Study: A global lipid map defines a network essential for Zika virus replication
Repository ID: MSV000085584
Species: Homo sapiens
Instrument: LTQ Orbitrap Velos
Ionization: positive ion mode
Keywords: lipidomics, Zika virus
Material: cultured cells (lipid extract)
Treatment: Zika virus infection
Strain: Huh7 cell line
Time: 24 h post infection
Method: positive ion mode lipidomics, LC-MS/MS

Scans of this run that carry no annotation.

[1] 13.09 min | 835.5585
> 219.0772: 25
> 308.0083: 17
> 364.0541: 73
> 524.5772: 5
> 526.0993: 91
> 580.1007: 4
> 582.1383: 100
> 600.4307: 6
> 687.0478: 4
> 688.2170: 61
> 743.8829: 13
> 744.5329: 15
> 800.4970: 7

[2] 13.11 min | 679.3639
> 177.0080: 10
> 184.0847: 55
> 309.2549: 14
> 332.1758: 9
> 470.1682: 9
> 487.5578: 10
> 535.4451: 12
> 555.3958: 12
> 563.0779: 10
> 579.5057: 14
> 594.0641: 28
> 594.9069: 39
> 597.1525: 36
> 598.0630: 20
> 619.2631: 14
> 621.2920: 26
> 623.2388: 9
> 635.3920: 8
> 636.8358: 11
> 657.2570: 10
> 661.3328: 51
> 662.3712: 100

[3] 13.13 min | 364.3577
> 100.1063: 16
> 110.9848: 1
> 135.1707: 2
> 149.0334: 1
> 168.1626: 1
> 182.1445: 2
> 196.1661: 3
> 210.2541: 2
> 224.2356: 3
> 238.1896: 2
> 247.2205: 6
> 266.2561: 3
> 280.2173: 3
> 282.2523: 20
> 294.3049: 5
> 308.3778: 4
> 322.3387: 2
> 346.3508: 1
> 364.3539: 100

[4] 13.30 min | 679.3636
> 184.0360: 55
> 469.5027: 9
> 538.3336: 6
> 563.3201: 6
> 574.6443: 9
> 579.5446: 6
> 583.0983: 8
> 593.3016: 11
> 594.1651: 19
> 595.0205: 12
> 597.1920: 34
> 597.8824: 10
> 612.0245: 9
> 619.1391: 18
> 621.2172: 27
> 623.6129: 9
> 634.0876: 19
> 635.9382: 7
> 643.3957: 12
> 649.1062: 6
> 661.4328: 51
> 662.4633: 100

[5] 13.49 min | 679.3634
> 425.6789: 5
> 530.4421: 5
> 534.5278: 6
> 535.3540: 7
> 555.3356: 7
> 594.3134: 22
> 595.0958: 20
> 597.1709: 19
> 598.2072: 25
> 605.3311: 9
> 608.6512: 6
> 616.5201: 7
> 619.6635: 11
> 621.2505: 20
> 623.2916: 6
> 635.2737: 12
> 643.5817: 6
> 648.5261: 6
> 660.7425: 12
> 661.4281: 19
> 662.4967: 100
> 667.7508: 6

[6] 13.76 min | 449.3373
> 137.1497: 12
> 142.1414: 20
> 150.0137: 10
> 239.0988: 15
> 290.2195: 24
> 291.1964: 16
> 301.1714: 10
> 309.3353: 14
> 347.1554: 16
> 353.2718: 10
> 364.0998: 30
> 364.9977: 29
> 366.9000: 14
> 389.2731: 25
> 390.6574: 35
> 392.4450: 10
> 393.1235: 22
> 407.7639: 17
> 430.7683: 22
> 431.4034: 100
> 432.1428: 12
> 433.0533: 11

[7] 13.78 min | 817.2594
> 99.9873: 4
> 118.8749: 5
> 128.9539: 9
> 163.1122: 7
> 219.1744: 100
> 283.0186: 14
> 308.1216: 7
> 364.1866: 14
> 420.4950: 7
> 445.2254: 4
> 497.9274: 5
> 535.4648: 5
> 616.6668: 5
> 660.1472: 5

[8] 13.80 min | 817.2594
> 219.1831: 26
> 283.0182: 9
> 364.1411: 10
> 433.1497: 6
> 470.3079: 17
> 478.7739: 7
> 480.3875: 7
> 505.3970: 5
> 525.2132: 7
> 526.3206: 27
> 574.7760: 8
> 576.1075: 100
> 632.2717: 31
> 688.2557: 19
> 732.0287: 8
> 735.2824: 46
> 744.4907: 55
> 759.5838: 9
> 766.1224: 7
> 773.2908: 11
> 799.2598: 10
> 800.5722: 7

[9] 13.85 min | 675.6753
> 128.9531: 5
> 184.0732: 100
> 185.0769: 26
> 186.0774: 11
> 195.0030: 5

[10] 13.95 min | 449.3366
> 128.9749: 7
> 141.1000: 42
> 142.1836: 29
> 290.1332: 18
> 291.1879: 20
> 309.2433: 7
> 338.3395: 6
> 343.1551: 9
> 353.1808: 7
> 361.2073: 7
> 363.8893: 20
> 364.9595: 26
> 367.0435: 22
> 367.9600: 19
> 388.8909: 9
> 393.4195: 10
> 408.2913: 10
> 421.2185: 7
> 422.4181: 8
> 431.4196: 100
> 432.2285: 25
> 433.1703: 34

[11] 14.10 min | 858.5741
> 526.1993: 11
> 604.3120: 11
> 640.1807: 41
> 673.5107: 90
> 738.0071: 11
> 742.4213: 19
> 743.5904: 100
> 744.5967: 11
> 771.4935: 52
> 773.1492: 49
> 774.2235: 24
> 776.2381: 25
> 777.2770: 29
> 778.5561: 23
> 784.5936: 41
> 790.3515: 19
> 798.3851: 39
> 799.1798: 15
> 800.3616: 41
> 822.2331: 18
> 831.8442: 10
> 840.2874: 21

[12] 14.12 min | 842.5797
> 463.2393: 88
> 464.2535: 21
> 485.3190: 100
> 486.1542: 43
> 490.2192: 12
> 586.0280: 15
> 588.3832: 13
> 624.2374: 13
> 657.4609: 25
> 676.1528: 12
> 722.4828: 12
> 756.7665: 23
> 761.2375: 14
> 782.5166: 27
> 783.5774: 56
> 784.5369: 26
> 786.2955: 12
> 787.6801: 18
> 798.2220: 12
> 820.3148: 12
> 824.5800: 81
> 825.5627: 23
